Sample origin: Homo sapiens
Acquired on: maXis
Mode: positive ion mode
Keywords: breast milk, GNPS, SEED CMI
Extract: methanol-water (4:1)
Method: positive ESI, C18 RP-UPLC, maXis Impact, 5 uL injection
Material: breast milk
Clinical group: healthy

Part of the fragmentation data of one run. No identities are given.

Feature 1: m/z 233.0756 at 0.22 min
#m/e	Int.
97.029	498
98.976	999
110.974	384
128.986	598
142.998	421
146.997	312
158.996	252
165.009	401
177.006	301
179.024	215
189.011	225
195.016	240
201.007	296
219.016	476

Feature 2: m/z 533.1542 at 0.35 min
#m/e	Int.
182.033	151
191.038	378
200.044	247
251.058	63
261.026	101
263.059	230
272.065	430
279.038	84
281.069	211
321.050	141
344.085	128
353.091	373
362.096	999
363.098	78

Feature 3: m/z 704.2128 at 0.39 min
#m/e	Int.
145.049	42
163.060	130
325.112	56
353.092	49
362.097	344
363.099	32
365.105	999
366.110	69

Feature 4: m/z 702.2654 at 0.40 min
#m/e	Int.
127.038	51
145.049	190
163.060	519
164.064	39
263.060	31
272.065	64
281.071	63
325.113	205
343.123	58
353.091	161
362.097	999
363.098	69
365.105	135

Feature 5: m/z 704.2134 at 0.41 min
#m/e	Int.
145.049	43
163.060	126
272.064	34
325.112	42
353.091	51
362.096	289
365.105	999
366.108	54

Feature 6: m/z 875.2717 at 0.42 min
#m/e	Int.
353.092	57
362.096	999
363.098	78
533.154	130
533.657	47

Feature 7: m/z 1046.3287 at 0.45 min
#m/e	Int.
163.062	54
325.110	47
343.122	38
362.097	999
363.098	77
365.105	146
533.155	442
533.657	185
534.156	73

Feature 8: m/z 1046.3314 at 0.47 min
#m/e	Int.
325.115	55
343.125	45
362.096	999
363.100	94
365.104	159
533.153	428
533.654	155
534.156	67

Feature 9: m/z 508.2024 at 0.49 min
#m/e	Int.
103.055	48
120.080	999
121.083	107
131.050	34
145.050	32
149.060	60
166.086	653
167.089	83
365.105	93

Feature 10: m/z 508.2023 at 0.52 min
#m/e	Int.
120.080	999
121.084	122
138.052	65
145.050	40
149.058	31
166.086	618
167.091	72
365.112	70

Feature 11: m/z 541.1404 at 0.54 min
#m/e	Int.
85.032	139
174.968	133
199.025	170
216.977	154
277.000	999
288.994	139
295.011	150
319.012	170
321.052	116
337.028	150
365.106	156
379.030	421
397.041	463
456.049	108

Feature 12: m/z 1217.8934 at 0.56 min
#m/e	Int.
163.063	89
325.111	66
343.125	95
360.147	60
362.097	999
363.101	93
365.104	271
366.135	88
533.156	731
533.659	486
534.158	102
704.211	57
704.719	58
876.291	99

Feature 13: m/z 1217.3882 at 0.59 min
#m/e	Int.
163.058	122
362.095	999
363.100	84
364.091	52
365.108	109
366.141	78
533.153	819
533.655	499
534.158	134
534.647	46
704.209	91
704.716	65
876.293	132
877.297	112

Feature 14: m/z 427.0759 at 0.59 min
#m/e	Int.
138.054	79
142.999	69
170.032	76
170.996	243
189.014	76
195.001	114
195.016	105
201.005	108
213.005	141
237.028	118
261.027	559
263.067	72
279.040	999
321.047	96

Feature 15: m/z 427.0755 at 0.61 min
#m/e	Int.
168.068	70
170.997	266
185.010	141
189.010	118
201.006	289
203.021	246
213.006	107
219.018	284
237.024	186
238.042	80
261.028	632
279.037	999
280.038	142
321.053	80

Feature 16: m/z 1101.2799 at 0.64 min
#m/e	Int.
362.104	91
365.104	112
417.041	196
419.049	100
435.063	210
483.100	459
533.150	118
543.121	97
603.142	999
604.146	308
723.192	234
759.160	376
760.167	126
761.159	217

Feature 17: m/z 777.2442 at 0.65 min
#m/e	Int.
276.995	148
337.027	137
345.090	97
353.090	197
362.095	414
364.091	118
379.035	90
397.042	314
398.048	147
433.024	217
435.014	158
435.125	999
436.128	144
606.178	91

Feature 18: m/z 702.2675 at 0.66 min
#m/e	Int.
127.037	43
145.048	102
163.060	302
272.065	83
281.069	74
325.114	98
343.123	58
353.091	177
362.097	999
363.097	36
365.105	144

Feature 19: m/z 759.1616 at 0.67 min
#m/e	Int.
261.027	254
279.038	614
321.050	448
362.096	140
381.063	106
417.048	284
419.043	129
435.057	392
436.059	153
437.050	149
483.103	999
484.108	111
603.144	409
604.160	129

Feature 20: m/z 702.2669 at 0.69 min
#m/e	Int.
127.038	48
145.048	47
163.060	248
191.034	31
272.065	70
281.068	50
325.113	110
343.120	31
353.091	149
357.215	34
362.096	999
363.100	75
365.105	172

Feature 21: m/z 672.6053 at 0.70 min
#m/e	Int.
200.043	114
236.952	74
242.056	88
263.058	176
272.069	257
281.068	113
321.049	170
332.092	93
353.089	309
362.096	999
363.096	86
405.071	75
447.001	78
483.099	113

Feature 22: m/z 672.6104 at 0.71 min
#m/e	Int.
97.028	136
182.032	235
191.038	331
200.048	243
263.065	274
272.062	270
279.040	127
281.069	249
321.052	169
323.075	131
344.083	138
353.088	834
362.095	999
622.023	216

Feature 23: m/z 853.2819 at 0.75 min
#m/e	Int.
126.051	79
138.054	132
168.065	84
186.071	199
204.086	556
362.094	72
365.106	343
366.138	202
451.056	88
511.163	999
512.188	378
513.192	70
603.158	73
624.033	73

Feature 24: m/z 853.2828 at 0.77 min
#m/e	Int.
138.052	55
186.076	152
204.087	360
365.102	273
366.146	155
508.031	57
511.162	999
512.179	217
513.170	64
527.014	53
582.546	57
622.044	55
655.001	57
683.651	70

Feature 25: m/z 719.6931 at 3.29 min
#m/e	Int.
175.119	394
183.151	829
217.084	536
382.254	435
575.931	999
576.260	765
588.018	417
588.340	469
649.366	539
649.714	414
692.390	600
693.798	466
694.305	421
712.404	544

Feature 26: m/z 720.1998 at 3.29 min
#m/e	Int.
102.056	188
115.084	211
175.120	286
183.148	999
339.240	201
382.255	201
421.208	175
575.928	268
576.267	228
578.687	214
588.018	363
588.340	302
684.368	201
692.731	309

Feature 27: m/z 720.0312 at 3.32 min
#m/e	Int.
102.056	586
157.103	646
175.123	673
183.147	999
199.074	593
272.134	653
382.254	839
477.220	634
541.306	642
575.917	761
576.280	590
588.018	554
588.344	729
591.272	629

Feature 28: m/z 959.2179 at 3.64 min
#m/e	Int.
143.117	62
171.111	53
183.150	247
184.153	57
189.122	117
211.143	333
286.176	999
287.175	150
385.240	57
386.253	49
797.418	47
826.140	55
826.394	44
858.902	47

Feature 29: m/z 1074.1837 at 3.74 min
#m/e	Int.
183.150	244
211.149	113
212.141	81
286.176	999
287.180	165
370.202	69
405.729	61
751.008	70
769.008	66
813.041	66
887.048	66
903.446	62
978.797	65
1049.173	66

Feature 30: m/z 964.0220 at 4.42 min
#m/e	Int.
115.088	284
226.117	999
229.154	289
328.168	383
339.201	643
454.263	410
507.227	487
656.381	271
845.423	274
849.941	228
850.447	395
906.489	380
907.005	638
964.026	738
